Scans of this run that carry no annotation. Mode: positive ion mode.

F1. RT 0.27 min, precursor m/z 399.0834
BIG PEAKS [over 30%]: 219.024
MID-SIZE PEAKS [5 to 30%]: 150.976,217.064,221.022,135.000
SMALL PEAKS [up to 5%]: 218.963,203.051,220.026,216.921,162.049,90.978,218.989,112.896,216.981,218.915,149.988,96.920,204.053

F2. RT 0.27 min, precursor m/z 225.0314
BIG PEAKS [over 30%]: 104.993,135.000,167.029
MID-SIZE PEAKS [5 to 30%]: 116.991,165.012,225.035,166.079,96.922,90.976
SMALL PEAKS [up to 5%]: 143.031,98.917,136.036,169.985,140.091,131.860,137.066,123.001

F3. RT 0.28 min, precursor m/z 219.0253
BIG PEAKS [over 30%]: 219.024,150.976
MID-SIZE PEAKS [5 to 30%]: 159.027,135.003,151.981,217.067
SMALL PEAKS [up to 5%]: 104.111,160.066,83.023,158.115,162.048,201.097,203.047,133.030,117.039,152.968,162.006,179.062,160.979,150.947,132.978,82.946,146.067

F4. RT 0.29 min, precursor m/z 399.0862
BIG PEAKS [over 30%]: 219.026,150.977
MID-SIZE PEAKS [5 to 30%]: 217.068,221.026,218.962,220.027,203.053,135.002
SMALL PEAKS [up to 5%]: 176.039,232.978,152.974

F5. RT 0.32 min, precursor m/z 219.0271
BIG PEAKS [over 30%]: 219.028,85.030,150.977
MID-SIZE PEAKS [5 to 30%]: 159.027,158.124,203.053,159.065,87.028,156.070,86.033,132.078,202.069,88.022,177.058,200.095
SMALL PEAKS [up to 5%]: 202.005,159.127,82.941

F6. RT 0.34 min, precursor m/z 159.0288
BIG PEAKS [over 30%]: 159.029
SMALL PEAKS [up to 5%]: 99.081,114.054,116.044,123.115,113.073,140.108,101.061,81.067,112.110

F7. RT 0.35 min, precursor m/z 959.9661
BIG PEAKS [over 30%]: 203.055,219.026,383.123
MID-SIZE PEAKS [5 to 30%]: 679.110,957.983,603.955,374.043,220.029,182.895,196.881,326.920,233.039,159.031,176.997,458.916,339.086,566.903,346.965,515.028,940.977,555.948,564.792,604.048,788.645,142.953,628.724,272.959,355.028

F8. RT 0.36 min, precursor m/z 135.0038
BIG PEAKS [over 30%]: 135.004
MID-SIZE PEAKS [5 to 30%]: 91.054,119.038
SMALL PEAKS [up to 5%]: 116.054,116.035,94.040,102.092,110.035,88.079,88.038

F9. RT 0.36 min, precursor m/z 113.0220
BIG PEAKS [over 30%]: 113.021
MID-SIZE PEAKS [5 to 30%]: 112.051,112.891

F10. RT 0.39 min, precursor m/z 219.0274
BIG PEAKS [over 30%]: 85.029,219.028,159.066
MID-SIZE PEAKS [5 to 30%]: 130.053,159.028,90.059,160.069,185.126,106.054,152.973,138.091,120.094,217.073,141.026,146.080,117.972,129.082,202.068,203.013,86.088,120.002,98.984,200.950,203.068,84.959,173.100,203.035,156.064

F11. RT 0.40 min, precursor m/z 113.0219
BIG PEAKS [over 30%]: 113.023
MID-SIZE PEAKS [5 to 30%]: 95.028,87.006

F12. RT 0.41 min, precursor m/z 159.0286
BIG PEAKS [over 30%]: 159.029
SMALL PEAKS [up to 5%]: 97.971,116.046,141.021,124.119,89.006,114.067,81.033,113.026,125.022,141.092,123.081,132.961,141.113,141.040,99.019,116.071

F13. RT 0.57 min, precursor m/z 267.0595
BIG PEAKS [over 30%]: 137.046,267.061
MID-SIZE PEAKS [5 to 30%]: 132.101
SMALL PEAKS [up to 5%]: 87.043,86.096,119.040,239.113,145.054,130.049,222.083,87.099,219.205,113.038,209.193

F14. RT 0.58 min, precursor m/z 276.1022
BIG PEAKS [over 30%]: 200.086,276.103
MID-SIZE PEAKS [5 to 30%]: 141.014,244.077,201.089,232.113,232.978,185.065
SMALL PEAKS [up to 5%]: 245.080,202.104,132.102,145.079,85.029,215.146,168.112,148.083,241.082,226.069,130.055,124.009,139.043,185.001,217.073,217.948,259.130

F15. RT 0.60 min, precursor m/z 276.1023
BIG PEAKS [over 30%]: 200.087,276.102
MID-SIZE PEAKS [5 to 30%]: 201.091,244.075,141.014,232.112,202.079,202.095,132.103
SMALL PEAKS [up to 5%]: 232.975,258.136,185.005,113.104,168.059,157.007,230.136,142.017,214.074,147.078,86.096,231.159,185.061,143.029

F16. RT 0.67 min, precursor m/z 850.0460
BIG PEAKS [over 30%]: 808.003
MID-SIZE PEAKS [5 to 30%]: 808.998,850.047,675.983,299.930,245.941,319.933,451.955,137.046
SMALL PEAKS [up to 5%]: 247.929,810.010,125.990,807.336,341.135,655.972,459.946,215.969,262.067,388.993,463.902,236.990,308.142,317.933,228.910,230.940,636.122,233.980,309.984

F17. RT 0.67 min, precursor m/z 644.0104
BIG PEAKS [over 30%]: 644.011
MID-SIZE PEAKS [5 to 30%]: 314.948,136.058,203.048,350.072,282.035,370.060,181.014,396.962,330.065,322.109,328.025,368.940,562.038,174.973,184.956,282.107,564.944,168.074,248.928,288.861,185.035,162.977,399.080,199.104,400.991
SMALL PEAKS [up to 5%]: 276.827,312.016

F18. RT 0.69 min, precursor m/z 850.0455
BIG PEAKS [over 30%]: 808.000
MID-SIZE PEAKS [5 to 30%]: 809.002,675.982,809.993,850.043,319.934,299.927,411.943
SMALL PEAKS [up to 5%]: 402.002,356.091,246.922,226.913,283.945,614.150,808.946,404.826,422.135,594.023,657.955,809.073,424.975,561.824,233.055,449.086,563.968,676.987,276.145,646.042

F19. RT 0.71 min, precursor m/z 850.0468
BIG PEAKS [over 30%]: 807.995,850.046,809.009
MID-SIZE PEAKS [5 to 30%]: 245.937,675.990,236.958,213.129,655.984,227.930,175.983,449.081,248.922,378.929,451.956,451.912,613.155,164.964,277.953,291.936,693.985,125.995,471.992,243.981,257.000,469.935,349.045,328.987,371.051

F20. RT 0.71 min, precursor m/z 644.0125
BIG PEAKS [over 30%]: 644.015
MID-SIZE PEAKS [5 to 30%]: 255.044,137.046,365.920,449.074,234.901,136.067,235.014,273.104,466.195,165.053,277.099,358.983,355.009,516.966,254.033,558.161,355.081,113.040,353.000
SMALL PEAKS [up to 5%]: 323.102,405.028,569.933,441.046

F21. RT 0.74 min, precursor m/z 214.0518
BIG PEAKS [over 30%]: 120.013,162.021,179.049,130.051,76.023,84.044,147.029,153.065,214.050,177.035,131.043,97.031,181.057
MID-SIZE PEAKS [5 to 30%]: 199.065,84.082,124.998,155.069,86.026,91.965,194.016,191.051,81.057,113.044,211.076,170.026,108.091,132.081,82.071

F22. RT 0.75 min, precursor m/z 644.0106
BIG PEAKS [over 30%]: 644.011
MID-SIZE PEAKS [5 to 30%]: 233.910,133.098,314.993,153.061,208.069,362.084,344.983,137.047,234.938,242.943,253.010,410.087,437.147,142.948,240.100,449.102,484.875,551.910,422.881,438.975,548.051,170.027,331.926,332.013

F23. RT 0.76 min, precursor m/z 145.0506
BIG PEAKS [over 30%]: 85.027,99.044,127.039,145.049,81.036,97.028
MID-SIZE PEAKS [5 to 30%]: 83.014,130.090,109.031,119.055,81.069,117.040,86.059,126.958,128.097
SMALL PEAKS [up to 5%]: 121.968,98.056

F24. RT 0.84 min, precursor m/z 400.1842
BIG PEAKS [over 30%]: 137.047
MID-SIZE PEAKS [5 to 30%]: 138.049,269.093,382.071,130.049,133.097,154.076,307.043,132.105,355.080,191.988,139.052,130.087,356.030
SMALL PEAKS [up to 5%]: 213.069,358.031,352.186,115.087,315.091,353.957,86.099,266.041,346.901,383.085,136.077,194.081,325.958,123.037

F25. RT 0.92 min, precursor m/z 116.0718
BIG PEAKS [over 30%]: 116.071
MID-SIZE PEAKS [5 to 30%]: 87.045
SMALL PEAKS [up to 5%]: 99.045,83.950,97.934,87.094,75.028,97.062,89.941,105.057

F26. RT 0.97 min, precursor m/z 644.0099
BIG PEAKS [over 30%]: 644.014
MID-SIZE PEAKS [5 to 30%]: 216.991,315.967,153.041,512.018,223.080,295.156,437.960,244.115,352.076,378.137,175.025,291.006,411.033,186.018,304.963,484.114,484.292,280.876,384.056,404.070,203.065,278.983,372.038
SMALL PEAKS [up to 5%]: 375.035,508.942,316.076

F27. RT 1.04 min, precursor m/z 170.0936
BIG PEAKS [over 30%]: 124.088,170.094
MID-SIZE PEAKS [5 to 30%]: 109.075,81.046
SMALL PEAKS [up to 5%]: 150.955,125.095,96.068,133.922,123.965,151.059

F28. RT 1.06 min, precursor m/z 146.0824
BIG PEAKS [over 30%]: 76.041
MID-SIZE PEAKS [5 to 30%]: 146.082,84.082,130.088,127.042,116.069,85.031
SMALL PEAKS [up to 5%]: 109.027,99.045,129.058,129.017,81.032,84.051

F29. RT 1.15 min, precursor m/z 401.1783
BIG PEAKS [over 30%]: 133.099
MID-SIZE PEAKS [5 to 30%]: 137.045,116.069,166.087,242.112,208.974
SMALL PEAKS [up to 5%]: 155.088,118.087,117.072,177.046,194.096,120.080,323.160,134.097,237.118,288.961,238.073,105.978,263.886,363.986,269.946,322.091,336.010

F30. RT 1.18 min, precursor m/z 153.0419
BIG PEAKS [over 30%]: 153.042,136.016
MID-SIZE PEAKS [5 to 30%]: 135.034,99.017,107.084,135.942,136.041

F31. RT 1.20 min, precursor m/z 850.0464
BIG PEAKS [over 30%]: 808.003
MID-SIZE PEAKS [5 to 30%]: 809.005,850.047,167.937,675.970,154.976
SMALL PEAKS [up to 5%]: 228.912,164.959,245.933,134.095,436.936,563.976,561.055,151.991,188.073,133.097,273.125,491.899,259.998,307.065,389.157,215.965,256.964,348.971,132.051,156.080,258.923,319.941

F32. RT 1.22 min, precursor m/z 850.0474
BIG PEAKS [over 30%]: 807.999
MID-SIZE PEAKS [5 to 30%]: 850.051,809.004,156.077,248.917,297.941,675.989
SMALL PEAKS [up to 5%]: 299.921,115.090,133.097,161.029,117.079,268.933,170.967,227.922,392.092,307.980,216.955,166.084,223.014,338.936,808.702,220.961,177.982,427.036,428.792,306.051,543.957

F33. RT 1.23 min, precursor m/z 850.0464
BIG PEAKS [over 30%]: 808.004
MID-SIZE PEAKS [5 to 30%]: 850.043,809.008,299.931,675.980,810.006
SMALL PEAKS [up to 5%]: 147.109,367.081,149.951,319.927,133.095,449.972,324.926,170.098,348.975,359.932,624.204,236.958,289.051,296.116,318.998,389.015,245.938,175.988,450.162,275.003,417.172,513.018

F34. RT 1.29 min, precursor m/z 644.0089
BIG PEAKS [over 30%]: 644.006
MID-SIZE PEAKS [5 to 30%]: 147.114,329.043,117.086,481.137,276.021,137.048,196.073,227.128,562.021,248.929,456.917,485.875,548.951,225.946,432.039,445.118,494.930,284.118,293.113,466.896,569.232,630.199,402.988,286.902,489.135,175.023,516.940

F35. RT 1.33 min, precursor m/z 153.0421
BIG PEAKS [over 30%]: 153.043,136.015
MID-SIZE PEAKS [5 to 30%]: 110.037,94.064,120.048
SMALL PEAKS [up to 5%]: 121.067

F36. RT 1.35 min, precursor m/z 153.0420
BIG PEAKS [over 30%]: 153.042
MID-SIZE PEAKS [5 to 30%]: 136.016,136.040,125.097,78.997,127.084,110.032
SMALL PEAKS [up to 5%]: 149.992

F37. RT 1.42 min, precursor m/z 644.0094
BIG PEAKS [over 30%]: 644.012,147.113
MID-SIZE PEAKS [5 to 30%]: 414.073,303.953,156.049,186.091,133.099,210.010,540.094,84.084,227.925,293.001,291.151,401.988,226.959
SMALL PEAKS [up to 5%]: 270.950

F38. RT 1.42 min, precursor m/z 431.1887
BIG PEAKS [over 30%]: 147.113
MID-SIZE PEAKS [5 to 30%]: 130.087,388.181,84.084,429.081,153.041,133.061,154.041,278.850,148.065,137.049,272.966,131.092,315.130,148.114,331.148,129.103,300.043,157.032,132.105,290.992,186.109
SMALL PEAKS [up to 5%]: 148.828,384.929

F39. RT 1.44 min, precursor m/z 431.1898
BIG PEAKS [over 30%]: 147.114,84.084
MID-SIZE PEAKS [5 to 30%]: 130.088,153.043,104.104,85.085,129.101,301.990,340.898,147.059,154.043,203.086,199.080,237.938,241.121,181.047,197.083,230.097,291.058,231.102,290.121,354.048,221.981,295.056,196.005,234.110,386.056,145.063

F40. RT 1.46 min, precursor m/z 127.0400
BIG PEAKS [over 30%]: 127.041,99.044
MID-SIZE PEAKS [5 to 30%]: 109.033,97.029,85.030,80.050,84.083,100.046

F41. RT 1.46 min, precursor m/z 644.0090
BIG PEAKS [over 30%]: 644.010,130.086,147.112
MID-SIZE PEAKS [5 to 30%]: 329.057,412.216,413.002,167.058,445.110,400.983,327.980,453.154,321.002,84.084,203.033,192.936,164.035,261.076,323.003,507.783,269.061,431.106,433.952,429.851,429.907,309.090,253.021

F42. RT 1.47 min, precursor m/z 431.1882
BIG PEAKS [over 30%]: 147.113
MID-SIZE PEAKS [5 to 30%]: 285.892,130.087,289.046,153.043,166.090,186.106,230.098,429.114,232.079,169.986,139.923,84.081,224.976,289.156,147.081,359.992,224.833,203.085,279.977,85.088,244.953,149.171,271.101
SMALL PEAKS [up to 5%]: 169.092,344.805,120.961,227.867

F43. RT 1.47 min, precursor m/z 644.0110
BIG PEAKS [over 30%]: 644.009
MID-SIZE PEAKS [5 to 30%]: 245.090,320.997,236.884,279.111,424.778,511.133,542.076,347.142,605.075,226.971,231.043,329.060,130.083,354.992,358.103

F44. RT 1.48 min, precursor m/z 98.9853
BIG PEAKS [over 30%]: 98.985
SMALL PEAKS [up to 5%]: 80.975

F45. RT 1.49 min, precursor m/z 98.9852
BIG PEAKS [over 30%]: 98.985
SMALL PEAKS [up to 5%]: 82.979,80.974

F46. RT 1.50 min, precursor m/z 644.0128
BIG PEAKS [over 30%]: 644.007
MID-SIZE PEAKS [5 to 30%]: 307.065,147.108,175.022,329.102,217.994,130.098,527.170,219.039,323.110,458.977,488.134,235.052,577.768,451.105,378.117
SMALL PEAKS [up to 5%]: 581.083,642.107

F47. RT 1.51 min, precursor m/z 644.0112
BIG PEAKS [over 30%]: 644.020
MID-SIZE PEAKS [5 to 30%]: 309.165,231.038,427.092,526.928,580.982,317.083,406.050,499.029,268.043,485.110,587.809,148.110,320.982,341.034,555.896,161.130,579.112

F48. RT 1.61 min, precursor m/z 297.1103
BIG PEAKS [over 30%]: 166.075
MID-SIZE PEAKS [5 to 30%]: 251.103,167.081,132.906,229.103,184.056,221.192,130.049,257.248,130.086,134.930,182.080,88.038,245.217,209.155,253.194,120.082,165.052,280.174,161.071,207.065,254.890,141.134,170.946,190.998,180.981,250.887

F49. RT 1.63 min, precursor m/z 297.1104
BIG PEAKS [over 30%]: 166.070,257.246,251.101
MID-SIZE PEAKS [5 to 30%]: 219.216,162.054,225.082,206.994,128.984,101.063,167.096,132.044,221.053,297.112,181.061,165.066,215.025,287.075,249.049,95.086,188.077,207.076,179.054,244.199,190.908,223.092,146.059,263.019,245.229

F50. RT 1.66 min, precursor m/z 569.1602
BIG PEAKS [over 30%]: 153.044
MID-SIZE PEAKS [5 to 30%]: 133.049,285.086,388.843,177.038,534.869,349.833,161.128,276.064,244.092,307.080,359.074,202.965,394.296,252.968,192.076,284.035,448.990,169.092,271.989,273.134,286.976,355.033,151.064,567.148,317.810,307.059,320.979

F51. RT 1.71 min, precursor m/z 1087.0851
BIG PEAKS [over 30%]: 922.011
MID-SIZE PEAKS [5 to 30%]: 923.018,166.086,677.973,147.112,120.082,247.930
SMALL PEAKS [up to 5%]: 175.988,321.928,453.956,789.979,147.054,260.122,267.998,545.961,923.995,680.001,161.129,301.923,167.089,168.087,888.298,220.055,298.001,170.059,177.036,451.970,307.065

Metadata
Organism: Mus musculus
Acquired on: maXis 4G
Preparation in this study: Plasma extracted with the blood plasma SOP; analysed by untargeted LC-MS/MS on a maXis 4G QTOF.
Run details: group: germ-free mouse
Data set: Nobel twin study blood plasma
MassIVE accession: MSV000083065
